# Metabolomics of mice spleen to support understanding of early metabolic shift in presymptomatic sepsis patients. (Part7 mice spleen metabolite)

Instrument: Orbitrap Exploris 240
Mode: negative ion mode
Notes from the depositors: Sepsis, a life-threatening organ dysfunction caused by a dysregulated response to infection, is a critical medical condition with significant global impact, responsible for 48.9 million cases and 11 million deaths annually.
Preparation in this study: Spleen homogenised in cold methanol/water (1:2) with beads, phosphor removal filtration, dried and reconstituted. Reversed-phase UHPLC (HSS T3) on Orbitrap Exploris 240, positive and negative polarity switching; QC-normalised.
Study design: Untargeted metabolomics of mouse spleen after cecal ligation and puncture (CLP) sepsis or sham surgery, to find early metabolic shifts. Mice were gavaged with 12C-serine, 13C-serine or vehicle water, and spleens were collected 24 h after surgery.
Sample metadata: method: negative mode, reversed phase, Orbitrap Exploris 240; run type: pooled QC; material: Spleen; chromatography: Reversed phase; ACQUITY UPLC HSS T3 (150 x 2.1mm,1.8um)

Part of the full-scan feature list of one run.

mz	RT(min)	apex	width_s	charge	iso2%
223.901	8.93	7.6e4	14	-	-
219.950	8.93	6.6e4	22	-	-
544.998	8.94	1.6e5	3	1	-
530.024	8.94	9.1e4	3	-	-
600.008	8.94	7.3e4	3	-	-
121.904	8.94	5.8e4	3	-	-
183.856	8.94	5.7e4	4	-	-
223.900	8.95	8.0e4	12	-	-
379.156	8.96	2.9e5	7	1	-
457.099	8.96	1.2e5	7	1	-
525.087	8.96	8.6e4	7	-	-
661.062	8.96	8.5e4	5	-	-
447.144	8.97	1.1e5	7	-	-
396.146	8.97	1.1e5	6	-	-
515.131	8.97	6.0e4	6	-	-
219.950	9.01	7.1e4	12	-	-
102.933	9.02	6.7e4	7	-	-
408.101	9.06	2.0e5	3	-	-
418.130	9.06	1.1e5	5	-	-
398.072	9.06	8.8e4	4	-	-
400.069	9.06	6.5e4	3	-	-
438.178	9.07	6.3e4	3	-	-
421.188	9.07	6.1e4	3	-	-
393.250	9.08	4.3e5	5	1	-
482.138	9.08	9.5e4	5	-	-
462.889	9.08	9.3e4	11	-	-
383.220	9.08	6.6e4	4	-	-
489.175	9.08	6.4e4	3	-	-
455.188	9.08	5.8e4	11	-	-
472.109	9.09	4.8e5	4	1	69
495.116	9.09	2.4e5	4	1	34
459.139	9.09	2.1e5	5	1	-
514.148	9.09	1.3e5	5	-	-
550.126	9.09	5.5e4	4	-	-
443.332	9.14	1.7e5	3	1	-
532.220	9.14	1.1e5	3	-	-
542.249	9.14	9.3e4	3	-	-
102.934	9.17	6.7e4	7	-	-
489.214	9.19	1.7e5	4	-	-
506.204	9.19	1.2e5	3	-	-
557.202	9.19	1.1e5	4	-	-
462.889	9.19	6.9e4	10	-	-
206.855	9.21	6.4e4	41	-	-
102.933	9.24	5.8e4	3	-	-
418.130	9.26	1.1e5	3	-	-
510.133	9.26	7.8e4	5	-	-
436.046	9.26	6.3e4	3	-	-
408.101	9.27	3.4e5	4	1	28
421.078	9.27	1.8e5	4	1	42
373.204	9.27	1.4e5	4	-	-
447.093	9.27	9.1e4	5	-	-
480.103	9.27	8.9e4	4	-	-
445.092	9.27	7.9e4	3	-	-
431.107	9.27	7.4e4	3	-	-
520.161	9.27	6.6e4	5	-	-
444.093	9.27	5.6e4	3	-	-
709.991	9.28	1.5e5	4	1	-
699.962	9.28	1.0e5	4	-	-
250.145	9.30	7.5e4	4	-	-
371.291	9.32	6.2e4	3	-	-
219.951	9.34	8.6e4	15	-	-
485.279	9.36	4.2e5	5	1	-
462.878	9.36	1.3e5	20	-	-
102.934	9.37	7.9e4	9	-	-
378.157	9.42	5.8e4	3	-	-
529.306	9.43	2.9e5	4	1	-
361.167	9.43	8.2e4	3	-	-
205.014	9.43	6.4e4	184	-	-
482.166	9.44	9.4e4	9	-	-
219.951	9.44	8.7e4	31	-	-
492.195	9.44	6.5e4	9	-	-
283.856	9.44	5.4e4	37	-	-
393.172	9.46	2.8e5	7	1	-
133.907	9.46	1.5e5	71	-	-
410.162	9.46	1.1e5	6	-	-
539.103	9.46	8.7e4	7	-	-
607.090	9.46	6.9e4	8	-	-
675.078	9.46	6.5e4	8	-	-
461.159	9.47	1.1e5	9	1	-
223.901	9.48	9.8e4	26	-	-
471.115	9.49	8.4e4	8	-	-
102.933	9.49	6.5e4	7	-	-
529.147	9.49	5.6e4	8	-	-
573.332	9.50	1.9e5	4	1	-
617.358	9.54	1.1e5	5	-	-
102.934	9.57	6.5e4	5	-	-
661.384	9.59	7.2e4	3	-	-
705.411	9.62	6.4e4	3	-	-
102.933	9.66	5.5e4	6	-	-
223.901	9.70	1.1e5	12	-	-
744.784	9.70	5.6e4	6	-	-
172.894	9.71	6.0e4	114	-	-
223.901	9.77	9.8e4	6	-	-
134.895	9.77	9.0e4	5	-	-
200.859	9.77	7.3e4	5	-	-
241.914	9.77	6.3e4	16	-	-
102.933	9.81	5.9e4	5	-	-
102.949	9.83	4.0e5	18	-	-
223.900	9.84	9.7e4	12	-	-
219.951	9.90	8.0e4	18	-	-
